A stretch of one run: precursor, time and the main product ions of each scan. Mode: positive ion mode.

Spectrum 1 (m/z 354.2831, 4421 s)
strong (>30%): 337.2490 175.0619 103.0725

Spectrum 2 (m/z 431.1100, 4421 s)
strong (>30%): 208.9519 98.9838
medium (5-30%): 361.0243 320.9177 210.9490
weak (<5%): 343.0152 318.9210 316.9245 149.0440 100.1117

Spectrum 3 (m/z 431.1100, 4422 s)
strong (>30%): 413.2775 320.9080 318.9212 237.0138
medium (5-30%): 414.2935 412.3579 371.0175 367.2978 343.0783 210.7668 208.9488
weak (<5%): 385.3203 307.1296 125.0847

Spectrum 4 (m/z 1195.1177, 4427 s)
strong (>30%): 1178.2906 1177.3232
medium (5-30%): 1179.0085 1176.3257 1135.3721 1022.1450 986.0488 749.8234 681.6613 477.5648 347.3245
weak (<5%): 1134.5277 491.5598 313.2401

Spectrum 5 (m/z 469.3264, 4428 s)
strong (>30%): 452.4203 451.4203 329.2172
medium (5-30%): 450.4918 433.3727 427.4648 424.3722 423.3235 411.2476 410.2817 409.2679 339.0961 330.1548 213.0819

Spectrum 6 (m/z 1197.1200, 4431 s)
strong (>30%): 1180.3243 1179.2953 1178.2435
medium (5-30%): 1161.4365 1152.4847 1151.8651 1150.3561 1137.3890 1124.2842 1064.4740 941.1425 613.6666 586.7646 326.3859

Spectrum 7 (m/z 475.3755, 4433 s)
strong (>30%): 457.4485 419.2371
medium (5-30%): 458.3667 363.1940 321.2296 317.1306 307.1754 303.1041 289.1965 239.1114 238.1391 237.0804 155.1023 141.0643

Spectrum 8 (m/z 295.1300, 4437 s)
strong (>30%): 277.1703 237.0460
medium (5-30%): 278.1549 259.2396 253.1794 249.1501 235.0173 207.0631 179.0897 149.0756 137.1026 123.0613
weak (<5%): 276.2473 159.1196

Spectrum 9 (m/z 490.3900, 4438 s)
strong (>30%): 473.3750 472.4135 445.2782 391.2423
medium (5-30%): 471.7453 455.3174 454.2606 434.4333 432.4421 431.1316 430.4292 427.3150 402.2078 123.1063

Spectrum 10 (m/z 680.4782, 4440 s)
strong (>30%): 662.5688 624.5064
medium (5-30%): 663.6132 661.7944 645.6437 644.6003 623.6646 617.6627 608.5258 606.5126
weak (<5%): 627.5135 622.5011 620.6015 568.3864

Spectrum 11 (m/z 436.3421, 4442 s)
strong (>30%): 391.2728
medium (5-30%): 418.3488 417.4483 100.0831
weak (<5%): 419.3416 392.2663 376.3836 373.3440 324.9246 323.0889

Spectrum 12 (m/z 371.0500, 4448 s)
strong (>30%): 355.0045 353.2506 329.0108 259.1362
medium (5-30%): 352.2681 313.1921 311.1728 295.0103 283.0784 241.0779 194.9967 146.9830 129.0525
weak (<5%): 106.1411

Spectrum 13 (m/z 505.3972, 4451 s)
strong (>30%): 488.3469 487.3207
medium (5-30%): 496.9968 489.2940 469.5592 460.3263 459.5350 447.4531 445.3454 443.3466 417.4244 406.4128 375.3257 283.1131

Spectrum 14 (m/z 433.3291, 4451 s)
strong (>30%): 289.1478 275.1187 141.0190 127.0604
medium (5-30%): 415.3514 322.8603 320.9131 307.1425 293.1546 148.9621 99.0676 85.1213
weak (<5%): 416.2800 318.9537

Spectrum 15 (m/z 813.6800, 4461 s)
strong (>30%): 795.8401 184.0363
medium (5-30%): 796.8418 795.0094 628.6324
weak (<5%): 781.8317 777.9482 755.7941 754.8153 753.7759 751.7905 673.7848 627.6154 618.9974

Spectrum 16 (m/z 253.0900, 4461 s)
strong (>30%): 168.9832 108.9261
medium (5-30%): 211.0298 150.9730 132.9624 126.9366 116.9675 100.1118
weak (<5%): 211.1519 195.1007 195.0352 149.1318 123.0800 109.1006

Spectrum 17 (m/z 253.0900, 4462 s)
strong (>30%): 235.1542 210.9977
medium (5-30%): 236.1352 217.2197 207.2345 197.1524 195.0265 193.0582 168.9620
weak (<5%): 179.1094 175.1602 151.1201 137.1275 100.1349

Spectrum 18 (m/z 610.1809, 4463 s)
strong (>30%): 355.0682 299.0604 285.0083 221.0831 149.0441
medium (5-30%): 418.9930 400.9832 344.9754 283.2620 281.0501 266.9978 239.0937 167.0544 100.1118

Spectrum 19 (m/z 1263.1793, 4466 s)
strong (>30%): 1247.3859 1246.2626
medium (5-30%): 1228.3535 1097.2096 983.1543 546.5229 531.5912 463.5210
weak (<5%): 1203.5477 1069.0858 886.9572 572.7667 543.5049 462.4756

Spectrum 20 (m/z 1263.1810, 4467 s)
strong (>30%): 1246.3191
medium (5-30%): 1245.4836 681.7633 449.7701
weak (<5%): 1233.0048 1040.0970 954.0710 885.9568 749.7415 669.7480 599.6158 435.4822 415.4856 409.4172

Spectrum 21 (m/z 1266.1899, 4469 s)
strong (>30%): 1249.2799
medium (5-30%): 1248.2922 1247.3644 1235.9460 1229.6499 1164.2631 1013.4611 1012.1771 724.8682 519.6234
weak (<5%): 1003.0354 888.9860 851.9667 784.8571

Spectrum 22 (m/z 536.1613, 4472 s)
strong (>30%): 415.0343 299.0602 281.0497 149.0440
medium (5-30%): 417.8547 359.0262 344.9745 341.0161 326.9639 239.0936 223.0624 221.0833 167.0545 100.1117

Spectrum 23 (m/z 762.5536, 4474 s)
strong (>30%): 184.0722 100.1117
medium (5-30%): 607.3876 551.3252 495.2627
weak (<5%): 663.4515 185.0756

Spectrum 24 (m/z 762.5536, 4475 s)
strong (>30%): 663.4696
medium (5-30%): 745.8445 744.7279 607.4574 183.9797
weak (<5%): 743.7915 717.8962 702.5929 664.3684 577.6553

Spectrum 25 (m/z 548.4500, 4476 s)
strong (>30%): 531.4578 530.5082 449.4768
medium (5-30%): 529.7750 513.4369 512.4918 503.4402 490.4222 488.4887 475.5445 448.4821 418.3094 306.1874 305.2020

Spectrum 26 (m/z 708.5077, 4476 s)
strong (>30%): 551.3258 495.2637
medium (5-30%): 607.3884 439.2012
weak (<5%): 184.0726 100.1120

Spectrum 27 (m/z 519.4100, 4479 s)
strong (>30%): 501.3898
medium (5-30%): 503.2486 502.4106 484.3347 483.3968 477.4148 474.3224 473.5720 461.4068 459.3882 456.3372 420.3449 407.1595 387.3254

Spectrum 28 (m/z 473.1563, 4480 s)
strong (>30%): 237.0818 195.0351
medium (5-30%): 417.2160 116.9676 103.0751
weak (<5%): 361.1564 100.1119

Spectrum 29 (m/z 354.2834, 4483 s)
strong (>30%): 175.1015 103.0747
medium (5-30%): 337.2540

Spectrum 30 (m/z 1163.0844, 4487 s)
strong (>30%): 889.9342 861.9215
weak (<5%): 1145.3568 918.0532

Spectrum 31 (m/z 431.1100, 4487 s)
strong (>30%): 208.9522 98.9839
medium (5-30%): 361.0246 320.9180 210.9493
weak (<5%): 343.0145 318.9205 316.9239 100.1117

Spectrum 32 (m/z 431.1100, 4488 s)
strong (>30%): 413.3462 320.9629 318.9496 237.0609
medium (5-30%): 414.3403 385.4351 371.2415 343.0175 210.9831 208.9368 125.1318
weak (<5%): 386.4023 307.2095 237.8590

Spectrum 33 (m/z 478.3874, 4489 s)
strong (>30%): 433.3355
medium (5-30%): 461.2231 460.4102
weak (<5%): 418.3727 371.2522 360.6742

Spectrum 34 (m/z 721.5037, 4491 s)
strong (>30%): 704.7070 703.7856 703.1228 661.5620
medium (5-30%): 685.6923 676.6932 665.5140 663.6814 645.0103 595.3309 578.6011 547.2758 309.2743 184.0471

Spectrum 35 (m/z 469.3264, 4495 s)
strong (>30%): 452.3416 451.4383 329.1262
medium (5-30%): 450.4890 433.3970 427.4428 424.4262 423.4875 411.2767 409.3910 393.1797 339.1705 295.2554 213.1390

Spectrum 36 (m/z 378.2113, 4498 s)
strong (>30%): 361.1932 360.2790
medium (5-30%): 359.3941 336.2606 333.3218 332.3480 320.1400 319.1161 318.0442 315.2266 248.0304 123.0692 115.0355 111.1391

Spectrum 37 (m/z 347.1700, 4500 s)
strong (>30%): 330.2316 329.3038
medium (5-30%): 319.3036 311.2761 305.1708 302.2951 301.3360 291.2950 289.2917 288.3087 287.3121 285.2642 237.1723 151.1721

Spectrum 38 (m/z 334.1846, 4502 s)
strong (>30%): 317.1550 316.1875 271.1444 171.1428 115.0085 113.0160 101.1155 97.0105
medium (5-30%): 299.2373 289.2144 169.0629 149.0821 123.0776 109.0795

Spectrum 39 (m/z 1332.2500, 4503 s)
strong (>30%): 1315.2740
medium (5-30%): 1313.6198 1159.2001 395.3984
weak (<5%): 1297.2373 1272.5206 1165.3495 961.0927 886.8102 789.9193 654.7109 600.5809 545.4851 409.4462

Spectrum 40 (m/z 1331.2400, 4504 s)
strong (>30%): 1314.2426
medium (5-30%): 1312.5262 1158.2751 817.8514 611.5629 395.4287
weak (<5%): 1271.5281 1232.1353 1122.2472 1090.1720 953.9760 823.7950 489.5422 409.3475

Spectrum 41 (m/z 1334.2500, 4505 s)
strong (>30%): 1317.3615 1316.6121
medium (5-30%): 1315.6077 1276.4972 1275.1926 1274.5048 1221.5450 1025.0603 766.9601
weak (<5%): 1125.2621 804.8700 783.2336 552.6144 545.5500

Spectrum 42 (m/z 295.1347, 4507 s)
strong (>30%): 277.1956 237.0730 206.9821
medium (5-30%): 263.1792 259.1462 253.1873 249.2261 239.1440 235.0697 177.1737 159.1443 149.1307 137.0667 123.0455

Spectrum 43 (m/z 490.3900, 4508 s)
strong (>30%): 473.3945 472.3997 445.4015 391.2936
medium (5-30%): 471.5748 455.3952 446.3939 432.3938 430.4123 429.7204 427.3159 395.2985 390.2351 385.3837

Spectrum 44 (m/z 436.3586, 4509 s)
strong (>30%): 391.2659 100.0759
medium (5-30%): 419.3502 418.3990 325.0248
weak (<5%): 417.4750 401.3276 400.3799 378.3538 376.3568 324.1433

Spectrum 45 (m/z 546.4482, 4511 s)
strong (>30%): 447.4284
medium (5-30%): 529.4013 528.4370
weak (<5%): 527.7401 486.4690 482.9537

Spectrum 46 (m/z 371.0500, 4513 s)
strong (>30%): 355.0756 353.1555 328.9769 259.1919
medium (5-30%): 354.1523 352.2940 325.2779 310.8932 294.9457 283.0229 241.1092 195.0236 146.9909 129.0072

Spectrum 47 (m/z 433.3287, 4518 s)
strong (>30%): 293.1895 289.1451 275.0945 141.0827 127.0887
medium (5-30%): 415.3966 322.9140 320.9447 307.2007 148.9664
weak (<5%): 416.3398 414.4456 373.3909 318.9581

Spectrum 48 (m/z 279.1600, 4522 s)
strong (>30%): 261.1747 204.9927
medium (5-30%): 243.2009 237.2052 221.2230 219.1817 167.0458 148.9956
weak (<5%): 262.1414 233.1738 223.2444 201.1930 165.0987 123.0020

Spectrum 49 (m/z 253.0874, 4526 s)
strong (>30%): 168.9832 108.9261
medium (5-30%): 211.0298 132.9623 126.9366 116.9677 100.1118
weak (<5%): 235.1647 217.1571 195.0350 150.9729 149.1317 109.1009 95.0852

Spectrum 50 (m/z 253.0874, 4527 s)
strong (>30%): 235.1783 211.0027
medium (5-30%): 217.1797 207.1735 195.0568 193.1539 169.0387
weak (<5%): 236.1671 225.1619 197.1271 179.2280 175.1723 151.1422 123.1262

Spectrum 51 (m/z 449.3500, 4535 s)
strong (>30%): 431.4050 309.1663 291.1482 290.1652 289.1838 142.0866 141.1095
medium (5-30%): 432.3779 413.4998 389.3506 308.2119 307.2286 143.1059 99.1296

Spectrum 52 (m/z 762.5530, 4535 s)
strong (>30%): 184.0723 100.1117
medium (5-30%): 607.3879 551.3255 495.2635
weak (<5%): 663.4497

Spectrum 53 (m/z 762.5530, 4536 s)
strong (>30%): 663.4785
medium (5-30%): 745.8868 744.7910 607.4274 184.0076
weak (<5%): 743.9341 702.7241 664.1724 577.6458

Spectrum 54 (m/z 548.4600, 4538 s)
strong (>30%): 531.5513 530.5432 449.4439
medium (5-30%): 529.7721 513.4459 503.5698 493.2855 490.5320 488.4366 485.4490 475.4559 448.4745 418.4030 306.2670

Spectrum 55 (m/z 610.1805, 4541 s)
strong (>30%): 355.0679 285.0081
medium (5-30%): 418.9933 415.0348 400.9823 344.9743 299.0601 283.2621 281.0496 239.0936 221.0830 149.0441 100.1117
weak (<5%): 266.9969

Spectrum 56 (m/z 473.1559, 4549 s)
strong (>30%): 237.0818 195.0350
medium (5-30%): 417.2171 116.9676
weak (<5%): 361.1565 103.0750 100.1118

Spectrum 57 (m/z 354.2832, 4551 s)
strong (>30%): 337.1966 175.0284 103.0400
medium (5-30%): 336.3709

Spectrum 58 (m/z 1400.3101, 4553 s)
strong (>30%): 1383.6279 1382.4644 1139.4139
medium (5-30%): 1370.5864 1302.4246 1241.5076 1158.1083 985.9697 908.0391 791.6642 754.8259 749.9281 523.6077 356.4389

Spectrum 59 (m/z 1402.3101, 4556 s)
strong (>30%): 1385.4325 1384.3204 1360.6714 1358.7605 1343.4315 1342.5629 1338.8275 1328.4717 1315.4825 1314.7286 1193.5709 1164.8243 1024.3171 908.4210

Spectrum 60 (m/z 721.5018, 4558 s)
strong (>30%): 703.6613 661.5652
medium (5-30%): 704.7295 702.9026 686.6274 685.7292 677.5724 676.5186 667.6302 663.5916 627.5605 591.4976 535.4938 184.1465

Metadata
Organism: Mus musculus
Acquired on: LTQ Orbitrap Velos
Preparation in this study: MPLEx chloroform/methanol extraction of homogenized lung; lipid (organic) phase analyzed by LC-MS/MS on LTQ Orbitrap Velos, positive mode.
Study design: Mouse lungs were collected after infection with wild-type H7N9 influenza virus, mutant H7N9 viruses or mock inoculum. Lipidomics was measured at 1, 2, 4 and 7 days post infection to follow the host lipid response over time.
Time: 1 days
Method: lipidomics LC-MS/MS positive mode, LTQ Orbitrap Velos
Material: lung
Data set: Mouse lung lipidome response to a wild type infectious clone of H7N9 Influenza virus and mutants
